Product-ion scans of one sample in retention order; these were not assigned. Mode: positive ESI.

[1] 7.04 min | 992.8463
Product m/z,Abund
110.075,44
120.080,85
129.104,100
159.090,75
171.107,35
190.082,37
199.108,55
201.123,72
214.115,43
215.140,37
226.084,36
227.102,35
229.120,51
231.107,38
244.092,94
246.108,58
357.136,38
358.155,36
399.189,36
470.209,50
923.446,37
955.470,40

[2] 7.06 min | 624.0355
Product m/z,Abund
333.948,1
351.959,1
393.969,3
395.963,1
413.976,2
415.972,3
455.989,4
475.991,3
477.988,5
540.005,13
541.009,2
558.016,5
622.029,100
624.033,3

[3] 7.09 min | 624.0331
Product m/z,Abund
290.929,1
331.954,3
351.958,1
373.960,1
393.970,4
413.976,2
415.972,2
455.986,3
457.982,1
475.992,4
477.989,6
540.004,14
541.007,2
558.014,4
622.029,100
624.034,3

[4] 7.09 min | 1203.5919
Product m/z,Abund
104.055,28
120.080,73
129.103,35
138.056,46
183.148,26
187.076,28
215.109,26
216.099,42
227.100,26
228.130,28
229.081,47
244.091,100
245.098,35
246.105,34
247.071,30
258.110,36
357.140,63
358.147,29
376.189,25
470.226,55
530.226,27
885.427,25

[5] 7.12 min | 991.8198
Product m/z,Abund
110.071,56
120.079,45
129.102,100
136.073,86
169.092,21
171.114,23
201.121,23
214.120,22
230.108,21
235.108,26
244.092,51
288.117,22
310.138,23
319.201,28
357.136,24
488.236,24
583.372,21
622.027,23
637.823,21
744.311,25
796.668,26
836.766,22

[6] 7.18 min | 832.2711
Product m/z,Abund
102.054,25
110.069,45
120.079,66
127.084,21
129.102,76
136.074,100
155.082,18
159.089,43
167.079,21
169.129,18
171.073,20
173.128,20
185.091,21
187.105,18
201.121,41
209.093,18
213.087,23
226.120,20
242.115,23
244.138,19
247.147,21
788.382,23

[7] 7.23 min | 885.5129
Product m/z,Abund
102.052,29
120.080,62
129.102,56
136.074,100
159.089,67
160.074,33
169.099,30
171.110,27
183.112,26
183.147,26
185.093,31
186.122,31
189.090,53
201.121,36
213.086,37
215.138,35
229.120,26
243.142,27
256.093,26
258.147,26
654.353,29
882.405,26

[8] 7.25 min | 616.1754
Product m/z,Abund
171.110,4
201.132,4
276.914,6
334.928,4
384.844,4
388.973,4
393.788,4
480.907,4
480.973,6
485.137,5
498.156,8
499.141,4
540.016,4
555.181,8
556.153,4
557.161,43
558.163,24
559.170,8
585.754,4
601.127,4
614.191,6
616.175,100

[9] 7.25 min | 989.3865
Product m/z,Abund
110.070,21
120.080,52
121.089,20
129.102,100
130.067,28
136.076,38
159.090,25
166.061,33
181.104,21
183.145,32
185.129,20
193.107,20
197.124,21
201.125,22
215.096,33
215.133,23
226.151,23
244.094,34
273.126,23
276.133,24
622.032,25
848.414,20

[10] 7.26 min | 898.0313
Product m/z,Abund
101.072,23
110.069,32
120.080,37
129.101,67
130.064,29
136.075,100
159.092,34
169.098,19
169.135,19
200.140,18
201.122,26
229.124,23
240.127,20
243.083,18
256.130,27
263.103,20
313.146,19
454.221,20
674.325,21
714.395,18
732.445,19
749.693,19

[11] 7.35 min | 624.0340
Product m/z,Abund
289.944,2
311.944,1
331.953,2
351.956,2
393.970,3
413.977,3
415.970,3
455.985,3
457.983,2
475.995,3
477.989,7
540.004,16
541.006,2
558.017,6
602.031,1
622.028,100
624.030,3

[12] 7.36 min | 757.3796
Product m/z,Abund
101.107,26
110.072,64
120.080,52
129.100,100
130.061,48
136.075,79
159.089,65
183.151,31
185.095,30
187.069,33
197.133,36
198.120,35
201.091,25
201.127,29
217.079,30
229.117,33
241.082,29
244.099,25
245.123,30
300.167,28
471.226,26
665.982,29

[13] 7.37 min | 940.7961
Product m/z,Abund
101.071,37
110.070,46
120.079,91
129.063,32
129.101,73
130.064,62
138.057,29
159.089,100
172.111,34
183.148,29
187.141,45
203.127,41
215.141,44
228.097,32
228.129,36
233.126,43
332.162,29
343.161,30
499.268,33
694.854,31
867.466,29
934.966,29

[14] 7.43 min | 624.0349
Product m/z,Abund
289.941,1
331.954,2
351.960,1
353.955,1
393.971,4
413.974,3
415.973,2
455.986,3
457.985,1
475.992,4
477.990,6
540.006,13
541.009,2
558.016,5
622.028,100
624.031,3

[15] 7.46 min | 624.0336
Product m/z,Abund
269.936,2
289.942,2
290.929,1
331.953,3
351.962,2
393.970,4
413.978,2
415.972,2
455.985,4
457.984,1
475.991,4
477.990,5
540.005,14
541.007,2
558.014,4
622.028,100
624.034,3

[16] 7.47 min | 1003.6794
Product m/z,Abund
110.071,30
120.082,100
129.101,37
136.075,67
137.086,25
159.090,53
171.108,27
183.113,22
199.109,28
201.122,29
204.084,24
226.117,33
234.123,22
326.176,22
330.137,22
345.211,23
347.222,22
622.026,26
625.303,27
672.877,22
927.601,22
991.209,21

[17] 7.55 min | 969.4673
Product m/z,Abund
102.052,40
110.071,47
120.080,100
129.100,49
132.079,35
136.077,55
138.055,50
146.062,32
159.090,69
169.066,27
169.134,38
179.035,34
185.093,29
186.077,70
201.121,37
202.080,31
204.090,68
366.138,31
388.186,32
429.245,31
630.311,27
633.280,28

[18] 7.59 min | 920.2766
Product m/z,Abund
110.069,36
120.080,100
129.103,80
136.075,70
138.055,30
159.089,36
169.064,30
169.103,36
171.109,44
173.127,31
185.093,30
201.122,46
204.084,44
211.143,32
213.154,39
215.136,67
217.134,54
231.096,37
297.156,34
311.168,40
737.381,33
807.388,32

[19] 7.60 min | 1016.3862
Product m/z,Abund
102.051,25
110.069,42
120.080,77
129.103,39
130.104,28
136.078,45
138.057,72
155.079,35
159.091,36
160.087,26
169.096,27
171.082,29
201.121,28
204.084,100
228.165,27
240.090,28
245.131,29
290.094,46
366.133,36
388.122,26
390.219,27
431.171,26

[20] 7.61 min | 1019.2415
Product m/z,Abund
110.070,77
120.080,100
121.081,38
126.057,40
129.100,80
136.076,69
138.058,52
155.084,31
159.091,61
168.062,44
171.075,32
186.077,51
240.131,32
242.110,42
242.164,32
290.081,56
300.178,32
357.261,34
366.132,45
555.343,39
566.774,31
819.436,31

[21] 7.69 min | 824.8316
Product m/z,Abund
110.071,38
120.081,66
129.102,100
132.078,20
136.075,99
159.087,54
159.110,24
173.127,20
183.112,19
186.086,19
201.124,28
213.089,19
251.156,20
264.139,19
283.135,34
333.160,22
430.201,20
479.188,20
637.297,19
643.340,19
672.376,19
817.131,22

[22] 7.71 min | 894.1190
Product m/z,Abund
101.073,37
110.071,42
120.080,82
129.102,100
136.075,88
141.066,28
155.080,36
173.127,43
182.096,30
183.147,47
187.107,37
216.100,27
226.119,28
298.136,30
341.177,30
492.249,28
637.340,27
696.389,29
704.710,28
707.324,30
729.382,28
828.395,36

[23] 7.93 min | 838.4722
Product m/z,Abund
120.079,100
129.102,62
136.075,49
155.080,27
159.090,63
169.135,24
171.112,25
183.116,22
183.150,30
185.092,32
187.070,26
201.123,46
233.128,26
240.131,45
244.130,22
247.110,22
274.140,25
348.128,23
395.199,22
415.163,25
699.416,29
711.368,25

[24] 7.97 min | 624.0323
Product m/z,Abund
287.947,1
289.942,1
331.955,2
351.963,2
352.945,1
393.969,4
413.977,3
415.973,3
455.988,4
457.980,1
475.993,3
477.988,7
540.005,17
541.006,3
558.014,5
622.029,100
624.035,2

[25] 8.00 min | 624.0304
Product m/z,Abund
289.944,1
331.950,2
351.957,2
393.969,4
413.977,1
415.973,2
455.986,3
475.993,3
477.988,5
540.007,13
541.010,2
558.015,5
622.029,100
624.035,3

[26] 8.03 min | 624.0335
Product m/z,Abund
287.946,1
289.942,1
290.927,1
331.953,2
351.959,2
393.971,3
413.977,2
415.969,3
455.989,3
457.981,1
475.991,3
477.989,6
478.980,1
540.007,13
541.007,2
558.016,5
622.029,100
624.032,3

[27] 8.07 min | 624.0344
Product m/z,Abund
289.943,1
331.954,2
351.960,1
393.970,3
413.979,2
415.973,2
455.988,3
457.986,1
475.993,3
477.988,5
540.005,11
541.003,1
558.014,4
622.029,100
624.032,3

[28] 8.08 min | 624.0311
Product m/z,Abund
289.944,1
331.954,1
353.955,1
393.971,3
395.963,1
413.979,2
415.971,2
455.988,2
475.994,3
477.988,5
540.007,13
541.007,2
558.016,5
622.029,100
624.032,3

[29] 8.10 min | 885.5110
Product m/z,Abund
120.081,63
129.102,100
130.066,46
136.074,43
159.090,42
169.132,26
178.060,28
195.117,29
201.121,32
211.115,32
215.140,35
226.117,31
227.098,28
228.132,31
229.095,28
233.138,33
237.124,27
270.118,29
383.171,37
477.201,28
490.253,28
703.378,37

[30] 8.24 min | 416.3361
Product m/z,Abund
119.087,5
133.064,6
144.106,14
145.049,8
146.106,5
174.996,6
205.051,5
206.948,5
222.011,5
224.003,6
232.918,5
264.932,6
269.167,5
284.191,6
295.183,8
301.919,6
313.203,7
332.093,7
339.249,7
371.258,6
398.030,6
416.334,100

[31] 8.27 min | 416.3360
Product m/z,Abund
163.148,10
171.144,12
188.918,10
204.943,12
214.915,14
241.148,11
255.157,10
268.919,10
278.892,10
299.872,10
302.068,11
329.227,10
331.226,14
332.210,11
335.202,12
340.256,12
344.048,10
354.874,10
362.294,12
367.842,10
385.797,10
416.341,100

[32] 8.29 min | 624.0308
Product m/z,Abund
331.953,1
351.964,2
393.972,3
395.963,1
413.978,2
415.973,2
455.985,2
457.982,1
475.994,3
477.989,5
540.006,14
541.004,2
558.016,5
622.029,100
624.034,3

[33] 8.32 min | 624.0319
Product m/z,Abund
329.955,1
331.954,2
351.959,2
393.971,3
413.975,2
415.973,2
455.985,3
475.989,3
477.989,5
540.005,10
541.009,2
558.015,5
622.029,100
624.034,3

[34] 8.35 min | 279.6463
Product m/z,Abund
104.106,17
110.975,20
112.990,37
118.920,17
124.999,54
133.030,15
135.922,18
136.932,66
154.944,15
156.886,17
162.946,22
166.062,44
172.948,17
180.957,34
181.026,19
184.073,100
192.959,13
199.974,16
210.973,13
239.096,16
240.099,46
258.038,18

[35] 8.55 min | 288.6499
Product m/z,Abund
98.981,17
104.105,58
112.992,33
118.921,28
125.000,24
136.931,61
154.941,30
162.947,86
166.060,34
172.950,21
180.958,43
181.024,20
181.052,15
184.072,100
192.957,17
199.933,20
202.969,15
211.037,15
240.097,29
256.006,15
258.004,15
264.055,18

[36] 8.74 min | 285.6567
Product m/z,Abund
104.107,11
112.991,34
118.921,29
119.927,8
125.003,9
128.905,8
136.931,38
139.035,15
149.032,8
154.943,10
162.947,29
163.013,14
163.964,11
172.951,11
180.958,11
181.058,8
184.073,100
192.959,18
198.968,19
210.967,17
220.883,8
268.149,12

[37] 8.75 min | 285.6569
Product m/z,Abund
102.094,15
104.107,68
105.109,13
112.991,41
118.919,29
125.000,44
131.004,16
136.928,52
149.031,13
154.945,18
162.945,41
174.944,11
180.960,32
184.073,100
192.955,15
198.933,14
198.968,15
210.969,18
211.964,11
216.970,17
217.982,12
240.024,22

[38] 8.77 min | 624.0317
Product m/z,Abund
269.933,1
331.954,1
351.958,1
393.970,3
413.976,2
415.971,1
455.990,3
475.994,2
477.989,5
540.007,13
541.008,2
558.016,5
622.029,100
624.030,3

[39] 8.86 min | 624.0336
Product m/z,Abund
269.937,1
289.943,1
331.953,1
353.957,1
393.969,3
395.967,1
413.977,3
415.974,2
455.987,2
475.995,2
477.989,6
540.006,13
541.008,2
558.014,5
622.029,100
624.028,3

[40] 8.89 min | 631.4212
Product m/z,Abund
236.075,2
283.775,2
317.121,2
317.179,75
318.181,14
320.179,2
335.188,100
336.192,22
337.193,4
338.094,2
353.200,48
354.202,8
355.206,4
371.206,3
444.102,2
449.213,2
493.546,2
571.032,2
595.401,2
596.410,2
597.401,2
613.408,2

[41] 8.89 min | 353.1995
Product m/z,Abund
140.993,8
151.005,14
161.965,8
165.019,8
174.994,8
180.008,9
183.864,9
200.998,10
205.025,10
215.021,8
225.055,10
263.096,12
271.982,9
305.098,8
317.176,78
318.185,22
319.183,10
335.185,100
336.201,9
336.244,9
351.164,12
353.201,31

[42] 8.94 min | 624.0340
Product m/z,Abund
289.944,1
331.953,1
393.972,4
413.975,2
415.974,2
455.986,3
475.993,3
477.988,4
540.005,13
541.005,2
558.016,5
622.029,100
624.034,3

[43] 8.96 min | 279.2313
Product m/z,Abund
91.053,23
95.087,28
104.105,36
112.988,48
118.917,44
121.104,26
124.999,34
131.000,35
131.083,23
136.928,32
138.985,21
139.029,27
154.941,18
156.889,33
162.949,57
174.898,19
180.956,29
184.072,100
185.079,19
192.954,19
198.967,22
228.978,22

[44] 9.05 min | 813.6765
Product m/z,Abund
110.074,17
120.078,16
129.103,13
138.081,10
159.090,14
173.097,10
184.073,100
185.079,14
226.958,13
271.136,14
308.180,11
358.128,11
447.115,10
526.509,10
536.306,10
608.313,11
691.502,17
735.881,10
783.917,11
788.454,10
791.883,11
811.547,10

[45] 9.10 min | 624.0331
Product m/z,Abund
289.944,1
311.943,1
331.953,1
333.950,1
351.957,1
353.953,1
373.967,1
393.970,3
413.978,2
415.969,2
455.990,3
475.993,3
477.988,6
478.987,1
540.006,13
541.005,2
558.016,4
622.029,100
624.031,2

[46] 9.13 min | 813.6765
Product m/z,Abund
104.110,7
120.081,7
129.068,7
129.103,13
136.078,12
184.073,100
185.083,7
186.078,10
216.136,7
225.124,11
335.883,7
365.213,7
428.218,7
510.342,7
663.289,9
701.386,7
721.392,9
727.402,7
751.573,7
768.033,7
778.882,8
813.679,9

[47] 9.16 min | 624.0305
Product m/z,Abund
269.936,1
289.942,1
331.953,1
351.960,2
353.953,2
393.970,3
413.978,2
415.969,2
455.988,3
475.993,3
477.989,6
540.005,12
541.012,2
558.014,5
622.028,100
624.032,4

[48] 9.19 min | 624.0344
Product m/z,Abund
331.954,1
351.960,1
393.970,3
413.975,2
415.972,2
455.988,3
475.993,2
477.987,5
540.006,11
541.010,2
558.015,5
622.029,100
624.029,3

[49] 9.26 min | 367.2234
Product m/z,Abund
105.065,41
110.100,47
117.067,49
119.085,51
134.098,77
135.109,42
143.089,54
146.097,40
147.101,39
169.104,46
173.092,43
173.138,37
174.124,38
175.134,100
176.140,60
214.155,63
216.174,57
288.196,45
327.227,40
349.211,67
350.205,42
365.202,51

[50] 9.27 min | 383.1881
Product m/z,Abund
97.963,22
105.000,19
119.017,23
176.936,20
181.052,16
186.994,15
189.992,15
197.060,21
201.991,16
209.049,25
287.131,22
293.102,15
301.107,16
313.199,33
331.213,43
344.223,19
360.257,20
361.230,15
365.178,100
366.178,49
367.186,15
383.192,51

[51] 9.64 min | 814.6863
Product m/z,Abund
86.091,6
129.099,12
130.066,6
136.078,11
155.013,7
159.078,6
174.075,6
184.071,100
185.077,7
204.078,6
219.071,7
342.215,9
367.174,6
395.162,6
521.266,6
522.298,6
592.658,7
674.685,7
722.964,7
768.552,6
798.358,8
807.375,7

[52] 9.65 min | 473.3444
Product m/z,Abund
170.902,8
193.132,7
205.904,8
212.978,7
218.914,8
240.944,9
262.128,11
290.900,8
292.831,8
302.992,11
306.898,9
320.140,11
327.932,8
331.408,9
332.068,8
335.996,8
340.873,7
342.304,9
394.824,8
409.012,9
443.528,9
473.345,100

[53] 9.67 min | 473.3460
Product m/z,Abund
118.926,12
135.928,13
180.956,13
188.921,11
221.881,11
246.918,12
267.924,11
272.911,11
278.829,13
283.022,11
290.171,13
298.939,13
305.092,14
318.920,13
324.944,16
335.982,13
339.805,11
361.318,14
390.731,11
467.198,11
471.324,15
473.342,100

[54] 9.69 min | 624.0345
Product m/z,Abund
331.953,2
351.960,2
353.951,1
393.970,3
413.978,2
415.973,2
455.986,3
457.983,2
475.992,4
477.989,6
478.987,1
540.005,12
541.007,2
558.015,6
622.029,100
624.038,3

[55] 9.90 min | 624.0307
Product m/z,Abund
289.944,1
331.955,2
351.958,1
393.970,4
413.976,2
415.971,1
455.985,3
475.992,3
477.989,5
478.989,1
540.006,15
541.008,2
558.015,4
559.016,1
622.029,100
624.029,3

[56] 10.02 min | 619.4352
Product m/z,Abund
125.989,5
268.987,5
269.938,7
274.934,8
288.928,6
289.945,11
290.924,7
291.939,6
329.959,7
331.955,14
351.959,10
371.966,6
393.971,17
413.978,13
415.971,14
455.990,20
457.979,10
475.994,18
477.989,50
540.004,100
541.008,6
558.017,36

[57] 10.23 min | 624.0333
Product m/z,Abund
331.952,2
393.968,2
413.978,2
415.973,2
455.985,2
475.991,3
477.989,5
540.005,13
541.010,2
558.016,4
622.029,100
624.030,4

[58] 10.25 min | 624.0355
Product m/z,Abund
290.925,1
331.955,2
351.958,1
393.970,3
413.977,2
415.970,2
455.985,2
475.990,3
477.988,6
478.987,1
540.006,11
541.009,1
558.016,4
559.017,1
622.028,100
624.033,3

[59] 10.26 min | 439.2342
Product m/z,Abund
131.973,13
145.025,9
145.097,8
149.012,8
171.030,8
184.094,8
201.931,8
224.032,8
238.990,8
275.113,8
289.961,8
319.192,72
320.193,42
321.233,8
331.180,8
337.204,100
338.266,14
339.204,8
355.214,11
356.220,9
408.308,10
425.106,8

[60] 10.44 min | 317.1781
Product m/z,Abund
95.084,8
110.975,13
112.036,8
123.044,8
132.092,9
133.103,13
136.116,8
143.083,8
151.050,8
153.030,8
154.036,14
162.099,9
179.068,8
187.114,11
199.077,9
205.086,11
209.087,11
239.088,12
243.210,12
261.127,12
275.152,9
317.178,100

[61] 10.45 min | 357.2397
Product m/z,Abund
91.056,14
109.103,13
126.000,8
167.043,8
193.013,9
218.974,10
233.107,9
257.110,9
268.153,9
270.976,10
279.128,9
293.156,9
317.142,10
317.177,100
318.180,14
319.194,12
323.228,9
335.186,62
336.192,25
341.196,8
355.277,12
357.238,11

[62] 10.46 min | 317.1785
Product m/z,Abund
97.969,6
110.976,14
117.071,8
118.077,6
131.084,8
146.998,8
150.039,8
167.035,6
177.062,6
181.058,6
185.057,8
187.074,6
189.045,7
207.065,6
223.104,6
227.094,10
239.101,12
240.163,6
245.107,9
277.113,6
279.128,6
317.178,100

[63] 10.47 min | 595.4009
Product m/z,Abund
206.001,3
212.923,3
235.825,3
292.052,3
301.205,5
302.198,3
317.178,100
317.273,3
318.181,22
320.214,3
335.189,63
335.238,3
336.192,18
336.237,3
341.178,4
342.186,3
356.995,3
399.250,3
412.780,3
448.189,3
503.125,3
509.102,3

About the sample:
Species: Mus musculus
Mass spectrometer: maXis
Preparation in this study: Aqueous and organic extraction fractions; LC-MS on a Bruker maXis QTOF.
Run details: extract: aqueous
Project: Mouse dataset
